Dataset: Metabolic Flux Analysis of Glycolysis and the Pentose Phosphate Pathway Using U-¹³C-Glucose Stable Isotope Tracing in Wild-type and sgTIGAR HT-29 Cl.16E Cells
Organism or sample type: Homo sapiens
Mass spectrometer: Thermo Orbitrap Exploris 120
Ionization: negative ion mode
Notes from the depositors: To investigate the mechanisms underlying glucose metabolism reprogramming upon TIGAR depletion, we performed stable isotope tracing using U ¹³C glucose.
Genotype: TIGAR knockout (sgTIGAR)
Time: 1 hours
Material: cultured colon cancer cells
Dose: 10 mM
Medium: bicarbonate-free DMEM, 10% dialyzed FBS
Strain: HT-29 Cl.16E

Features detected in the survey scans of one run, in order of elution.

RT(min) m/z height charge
6.50 305.023 1.9e5 -
6.50 141.017 1.8e6 -
6.50 146.966 9.7e5 -
6.50 143.991 2.8e5 -
6.52 194.906 1.7e6 -
6.52 117.020 4.4e5 -
6.52 116.026 2.8e5 -
6.53 113.015 9.4e5 -
6.53 304.553 1.9e5 2
6.53 78.959 9.2e5 -
6.53 175.016 3.8e5 -
6.54 196.036 1.4e6 -
6.54 201.026 1.4e6 -
6.54 197.040 1.0e6 -
6.54 610.113 8.4e5 -
6.54 88.012 1.9e5 -
6.55 168.989 8.1e5 -
6.55 297.000 7.5e5 -
6.55 114.019 6.8e5 -
6.55 293.997 4.7e5 -
6.55 337.040 4.0e5 -
6.55 372.971 3.3e5 -
6.55 299.007 2.1e5 -
6.55 296.004 2.0e5 -
6.55 646.886 1.8e5 -
6.55 779.890 3.8e5 -
6.55 602.907 2.5e5 -
6.55 323.029 2.4e5 -
6.55 587.936 2.2e5 -
6.55 769.900 1.9e5 -
6.56 526.925 1.2e6 1
6.56 608.916 4.6e5 1
6.56 548.908 3.5e5 -
6.56 520.917 3.4e5 -
6.56 78.959 1.6e6 -
6.56 73.030 1.3e6 1
6.56 526.913 8.3e5 -
6.56 112.052 7.8e5 1
6.56 505.439 2.6e5 1
6.56 120.032 2.4e5 -
6.56 507.446 1.8e5 -
6.57 493.946 1.6e6 2
6.57 757.911 5.6e5 2
6.57 746.919 4.5e5 2
6.57 768.900 4.5e5 2
6.57 408.012 4.1e5 -
6.57 509.960 2.7e5 -
6.57 254.470 2.3e5 -
6.57 580.929 2.3e5 -
6.57 99.009 2.2e5 -
6.57 780.389 2.2e5 2
6.57 505.431 2.0e5 2
6.57 461.925 1.8e5 -
6.57 586.934 1.0e6 -
6.57 515.929 6.0e5 2
6.57 542.928 3.7e5 -
6.57 1010.883 3.5e5 1
6.57 988.900 2.6e5 1
6.57 624.888 2.4e5 1
6.57 157.014 2.3e5 -
6.57 496.454 2.1e5 1
6.57 776.888 1.9e5 1
6.57 966.929 1.8e5 -
6.57 1032.865 1.8e5 2
6.57 999.893 1.8e5 2
6.57 410.914 8.9e5 1
6.57 504.931 8.2e5 1
6.57 252.960 3.9e5 -
6.57 203.023 3.0e5 -
6.57 1021.873 2.1e5 -
6.57 442.975 1.9e5 -
6.58 392.903 1.7e6 1
6.58 217.003 9.5e5 -
6.58 569.969 5.2e5 -
6.58 196.895 2.4e5 -
6.58 527.914 1.9e5 -
6.58 822.002 3.2e5 2
6.59 157.014 7.7e5 -
6.59 202.026 2.8e5 -
6.59 832.995 2.7e5 2
6.59 275.017 2.2e5 -
6.59 74.025 2.1e5 -
6.59 811.013 4.1e5 2
6.59 822.005 4.0e5 2
6.59 580.019 2.4e5 2
6.59 591.010 1.7e5 2
6.60 87.009 8.8e5 -
6.60 175.025 1.4e6 1
6.60 114.019 7.9e5 -
6.60 569.530 3.5e5 2
6.60 800.022 3.4e5 2
6.60 886.098 2.5e5 -
6.61 554.123 6.6e5 1
6.61 85.029 6.4e5 -
6.61 875.107 4.2e5 2
6.61 853.129 1.9e5 2
6.62 558.038 1.4e6 2
6.62 115.022 1.0e6 -
6.62 175.016 6.3e5 1
6.62 569.029 5.3e5 1
6.62 173.009 1.8e6 1
6.62 197.040 1.7e6 -
6.62 316.060 7.9e5 2
6.62 649.101 5.3e5 1
6.62 307.070 3.9e5 2
6.62 864.617 3.4e5 2
6.62 886.599 2.4e5 2
6.62 114.019 1.0e6 -
6.62 88.040 2.8e5 -
6.62 210.088 2.5e5 -
6.62 326.043 1.9e5 -
6.62 288.066 1.9e5 -
6.63 128.035 1.1e6 1
6.63 129.019 6.5e5 -
6.63 143.046 6.1e5 -
6.63 635.121 3.7e5 1
6.63 135.021 3.3e5 -
6.63 560.546 2.1e5 -
6.63 131.026 2.0e5 -
6.63 711.070 1.8e5 1
6.63 308.072 1.7e5 -
6.63 202.079 1.4e6 1
6.63 254.078 1.1e6 1
6.63 201.071 6.6e5 1
6.63 864.116 6.0e5 1
6.64 173.009 1.5e6 1
6.64 203.087 9.9e5 -
6.64 296.063 9.4e5 2
6.64 274.096 2.9e5 -
6.64 86.033 2.5e5 -
6.64 178.026 2.1e5 -
6.64 114.019 8.8e5 -
6.64 307.075 4.0e5 2
6.64 130.999 3.9e5 -
6.64 307.080 3.5e5 -
6.64 88.012 3.2e5 -
6.64 361.996 2.2e5 -
6.65 194.030 1.4e6 -
6.65 116.026 8.1e5 -
6.65 668.065 4.5e5 -
6.65 89.024 4.2e5 -
6.65 482.102 3.5e5 -
6.65 616.162 3.3e5 -
6.65 286.050 1.8e5 -
6.65 197.040 1.7e6 -
6.65 112.052 7.7e5 -
6.65 334.026 3.3e5 2
6.65 191.014 2.1e5 -
6.66 333.029 7.0e5 2
6.66 281.038 4.6e5 -
6.66 70.348 3.4e5 -
6.66 667.064 1.5e6 -
6.66 114.019 7.8e5 -
6.66 669.058 6.7e5 1
6.66 636.137 1.8e5 -
6.66 671.083 2.8e5 -
6.66 689.046 2.3e5 1
6.67 168.989 8.5e5 1
6.68 677.090 8.1e5 1
6.68 78.959 6.6e5 -
6.68 236.988 3.2e5 -
6.68 134.895 3.1e5 -
6.68 693.065 2.0e5 -
6.69 113.016 1.2e6 -
6.69 115.004 8.4e5 -
6.69 141.017 1.7e6 -
6.69 526.925 4.1e5 1
6.69 447.034 3.1e5 1
6.69 135.021 2.6e5 -
6.70 442.017 1.7e6 1
6.70 112.052 6.6e5 -
6.70 463.999 3.0e5 1
6.71 141.017 1.7e6 -
6.71 189.040 4.7e5 1
6.72 146.966 8.0e5 -
6.72 116.929 6.9e5 -
6.74 146.966 8.7e5 -
6.74 143.991 2.8e5 -
6.75 168.989 7.1e5 -
6.76 474.064 3.8e5 1
6.76 135.021 2.4e5 -
6.76 115.004 7.3e5 -
6.77 452.083 1.8e6 1
6.77 87.009 4.4e5 -
6.78 112.052 6.7e5 -
6.78 115.022 4.1e5 -
6.78 197.040 8.4e5 -
6.78 88.040 1.9e5 -
6.79 196.036 1.3e6 -
6.79 312.950 8.0e5 1
6.79 115.004 6.9e5 -
6.79 114.019 4.9e5 -
6.79 116.026 4.2e5 -
6.79 295.984 2.8e5 -
6.80 629.011 3.6e5 -
6.80 720.969 1.9e5 -
6.80 622.991 1.8e6 1
6.80 112.052 5.7e5 -
6.80 203.087 3.4e5 -
6.80 584.044 2.4e5 -
